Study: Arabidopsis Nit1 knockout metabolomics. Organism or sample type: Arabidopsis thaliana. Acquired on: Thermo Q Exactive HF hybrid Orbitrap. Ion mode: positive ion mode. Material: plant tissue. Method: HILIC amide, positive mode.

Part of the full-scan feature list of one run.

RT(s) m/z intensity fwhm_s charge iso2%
137 223.1332 5.1e6 7 1 -
137 130.0501 2.6e6 10 - -
137 535.1818 1.7e6 10 - -
137 402.2129 1.3e6 7 - -
139 130.1592 6.7e6 7 1 -
139 121.0684 2.4e6 4 - -
139 174.0764 2.3e6 5 - -
139 156.0657 2.1e6 5 - -
139 116.1436 1.5e6 2 - -
139 189.0761 1.3e6 5 - -
139 283.1211 2.7e6 5 1 11
139 300.1481 1.2e6 5 - -
139 403.3617 8.1e6 3 1 3
139 176.0709 6.4e6 5 1 -
139 242.0874 5.3e6 19 1 -
139 186.0764 3.3e6 6 1 -
139 118.0653 2.9e6 9 - -
139 282.1552 2.8e6 6 - -
139 362.1451 1.9e6 5 - -
139 183.0655 1.8e6 6 1 16
139 207.1786 1.8e6 2 - -
139 202.1077 1.4e6 4 - -
139 97.0286 1.2e6 13 - -
140 170.1178 7.2e6 13 1 -
140 290.0697 3.7e6 4 1 -
140 188.1284 3.4e6 20 1 -
140 368.0838 3.0e6 6 1 10
140 184.0608 2.7e6 8 1 -
140 189.0396 2.0e6 18 - -
140 179.0375 1.8e6 3 - -
140 188.0920 1.7e6 4 - -
140 305.1502 1.5e6 4 1 -
140 92.0371 1.4e6 3 - -
140 192.0869 1.3e6 4 - -
140 306.0944 1.2e6 3 - -
140 209.0812 1.2e6 8 1 -
140 183.1019 1.2e6 4 - -
140 152.0709 1.2e6 3 - -
140 197.0482 1.2e6 5 - -
140 170.0814 2.3e6 5 - -
